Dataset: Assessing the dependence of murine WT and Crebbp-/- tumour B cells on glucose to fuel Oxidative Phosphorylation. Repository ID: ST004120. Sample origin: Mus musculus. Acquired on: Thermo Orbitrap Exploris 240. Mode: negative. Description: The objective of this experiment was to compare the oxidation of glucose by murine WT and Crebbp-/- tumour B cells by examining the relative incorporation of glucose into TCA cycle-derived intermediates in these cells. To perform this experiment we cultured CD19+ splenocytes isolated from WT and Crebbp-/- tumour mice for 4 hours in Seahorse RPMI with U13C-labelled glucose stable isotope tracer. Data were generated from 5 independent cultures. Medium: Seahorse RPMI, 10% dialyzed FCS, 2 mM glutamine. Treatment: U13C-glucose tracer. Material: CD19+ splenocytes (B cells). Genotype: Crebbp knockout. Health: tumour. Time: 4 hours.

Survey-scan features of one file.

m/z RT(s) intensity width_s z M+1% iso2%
135.045 418 4.1e4 148 - - -
377.142 419 7.1e5 33 - - -
166.050 419 5.9e4 27 - - -
654.238 419 4.1e4 27 - - -
135.093 420 7.7e5 5 - - -
129.019 420 7.0e5 7 - - -
173.958 420 1.4e5 29 1 16 -
288.058 420 7.0e4 28 - - -
392.032 420 4.7e4 31 - - -
328.155 420 4.3e4 46 - - -
363.023 420 3.9e4 18 - - -
181.072 421 5.3e5 18 1 9 -
411.090 421 4.6e4 26 - - -
239.093 421 4.2e4 143 - - -
461.062 421 4.2e4 21 - - -
222.915 421 4.2e4 19 - - -
284.049 421 4.0e4 20 - - -
383.047 421 3.9e4 31 - - -
380.186 421 3.9e4 27 - - -
206.047 422 5.6e5 33 - - -
154.947 422 2.5e5 28 - - -
290.029 422 1.1e5 28 - - -
174.955 422 9.4e4 19 - - -
240.022 422 9.3e4 31 - - -
266.038 422 9.0e4 30 - - -
410.042 422 6.9e4 30 - - -
80.012 422 4.7e4 36 - - -
356.101 422 3.8e4 27 - - -
312.011 423 1.0e5 20 - - -
378.146 423 1.0e5 33 - - -
305.994 423 8.3e4 21 - - -
399.124 423 6.8e4 26 - - -
283.081 423 5.6e4 17 - - -
491.991 423 5.2e4 28 - - -
156.943 423 5.2e4 32 - - -
310.902 423 4.3e4 23 - - -
162.960 423 3.8e4 28 - - -
381.203 424 1.5e5 40 - - -
235.954 424 6.6e4 30 - - -
122.968 424 6.1e4 30 - - -
633.260 424 4.2e4 27 - - -
275.054 424 4.0e4 14 - - -
433.100 424 4.0e4 18 - - -
357.094 424 3.8e4 25 - - -
250.037 424 2.0e5 32 - - -
343.063 424 1.6e5 27 - - -
272.019 424 1.3e5 29 - - -
165.058 424 9.9e4 17 - - -
470.009 424 8.4e4 33 - - -
130.023 424 4.6e4 73 - - -
361.125 424 3.8e4 18 - - -
379.138 425 7.4e4 31 - - -
308.057 426 1.1e5 40 - - -
167.054 426 7.7e4 37 - - -
166.050 427 7.1e4 23 - - -
300.130 427 4.5e4 10 - - -
247.104 428 7.4e4 13 - - -
201.071 428 4.4e4 15 - - -
164.035 428 4.0e4 98 - - -
306.150 429 1.3e5 10 - - -
358.135 429 8.9e4 8 - - -
211.001 429 7.6e4 8 - - -
216.018 429 7.6e4 8 - - -
105.038 429 7.2e4 63 - - -
444.199 429 3.9e4 33 - - -
165.019 430 5.3e5 29 1 12 5
195.051 430 1.6e5 16 - - -
293.016 430 1.0e5 10 1 21 -
83.014 430 6.2e4 115 - - -
348.087 430 5.0e4 8 - - -
142.999 430 4.9e4 20 - - -
239.077 430 4.3e4 13 - - -
310.078 431 4.7e5 9 1 12 -
259.091 431 3.0e5 7 1 9 -
307.095 431 2.3e5 9 1 14 23
366.162 431 1.3e5 9 - - -
369.993 431 9.4e4 9 - - -
329.077 431 8.8e4 9 - - -
174.009 431 5.9e4 9 - - -
562.208 431 4.9e4 8 - - -
303.131 431 4.5e4 8 - - -
300.002 431 4.3e4 6 - - -
214.001 431 3.8e4 7 - - -
92.025 431 3.8e4 10 - - -
304.135 432 7.7e5 9 1 6 -
242.070 432 4.2e5 9 1 8 -
329.139 432 2.6e5 10 1 14 -
292.067 432 2.5e5 9 1 11 -
158.044 432 6.7e4 9 - - -
540.227 432 5.2e4 8 - - -
518.182 432 4.2e4 7 - - -
129.019 433 7.7e5 38 - - -
170.997 433 7.4e5 9 - - -
298.114 433 5.9e4 10 - - -
254.015 434 2.6e5 33 - - -
209.030 434 1.8e5 35 - - -
167.066 434 5.5e4 167 - - -
248.072 434 4.1e4 20 - - -
355.182 435 7.4e4 14 - - -
185.076 435 5.9e4 19 - - -
236.005 435 5.5e4 34 - - -
194.906 436 7.5e5 4 - - -
116.929 436 2.2e5 17 - - -
221.053 436 1.9e5 14 - - -
272.883 436 1.1e5 6 - - -
195.906 436 9.6e4 4 - - -
223.050 436 7.0e4 12 - - -
366.035 436 5.4e4 32 - - -
191.020 437 6.8e5 46 - - -
396.164 437 6.4e4 13 - - -
179.035 437 5.0e4 91 - - -
118.041 437 4.7e4 16 - - -
546.183 438 1.5e5 7 - - -
572.080 438 1.4e5 8 1 20 20
353.043 438 6.6e4 7 - - -
568.165 438 5.3e4 4 - - -
524.139 438 4.9e4 6 - - -
229.972 438 4.4e4 5 - - -
80.917 438 3.8e4 104 - - -
313.051 439 3.9e5 7 - - -
375.950 439 2.7e5 7 1 14 14
577.097 439 1.3e5 8 - - -
693.180 439 6.8e4 5 - - -
629.089 439 6.3e4 5 - - -
192.023 439 5.2e4 49 - - -
484.088 439 5.0e4 5 - - -
582.114 439 4.1e4 7 - - -
482.092 440 2.9e5 6 - - -
607.107 440 1.8e5 16 - - -
671.198 440 1.2e5 6 1 25 -
165.058 440 1.2e5 8 - - -
298.972 440 1.0e5 8 - - -
372.119 440 9.0e4 14 - - -
197.975 440 8.8e4 22 - - -
310.997 440 8.5e4 6 - - -
124.003 440 6.9e4 10 - - -
754.104 440 5.1e4 5 - - -
312.107 440 4.6e4 17 - - -
406.902 440 4.3e4 33 - - -
126.003 441 7.6e5 5 - - -
175.025 441 6.8e5 7 - - -
130.051 441 6.4e5 4 - - -
460.110 441 2.1e5 16 - - -
164.000 441 1.5e5 24 - - -
479.924 441 1.0e5 6 - - -
403.556 441 9.7e4 9 - - -
299.969 441 9.5e4 8 - - -
543.015 441 8.3e4 14 - - -
796.213 441 8.0e4 7 - - -
419.957 441 7.9e4 17 - - -
191.035 441 7.5e4 73 - - -
585.125 442 5.1e5 14 1 16 18
401.946 442 2.0e5 15 1 20 16
304.980 442 1.1e5 16 - - -
857.137 442 1.1e5 13 - - -
808.119 442 9.5e4 9 1 36 -
668.030 442 6.9e4 6 - - -
400.950 442 5.1e4 15 - - -
521.033 443 4.3e5 12 1 10 -
506.218 443 1.0e5 21 - - -
254.034 443 5.2e4 13 - - -
286.010 443 4.9e4 32 - - -
125.007 444 1.9e5 11 - - -
341.979 444 7.2e4 14 - - -
124.011 444 7.0e4 12 - - -
711.142 444 6.9e4 12 - - -
169.051 444 4.1e4 111 - - -
865.615 444 4.0e4 7 - - -
135.093 445 7.3e5 26 - - -
874.096 445 5.7e5 6 1 32 40
835.154 445 2.4e5 11 1 34 -
771.063 445 2.3e5 9 1 20 29
896.078 445 1.3e5 8 1 31 25
811.588 445 1.2e5 5 1 60 -
854.625 445 9.7e4 6 1 79 -
885.086 445 8.3e4 5 1 57 -
250.021 445 7.4e4 6 - - -
536.997 445 7.3e4 12 - - -
124.012 445 6.0e4 7 - - -
662.012 445 5.9e4 9 - - -
874.597 445 5.9e4 5 1 73 -
812.089 445 4.9e4 4 2 147 -
165.021 445 4.1e4 6 - - -
254.698 445 3.9e4 7 - - -
79.957 446 2.9e5 12 - - -
646.048 446 2.7e5 11 1 18 23
374.037 446 1.2e5 9 - - -
523.029 446 8.9e4 11 - - -
792.118 446 8.7e4 5 1 49 -
712.134 446 7.1e4 12 - - -
822.579 446 4.4e4 6 - - -
710.139 447 3.1e5 12 - - -
125.005 447 9.9e4 10 - - -
316.034 448 6.6e5 15 1 10 6
300.039 448 4.1e5 9 1 11 -
298.024 448 1.3e5 13 - - -
165.058 448 1.0e5 8 - - -
837.150 448 6.1e4 9 - - -
787.028 448 4.1e4 8 - - -
134.047 448 3.9e4 73 - - -
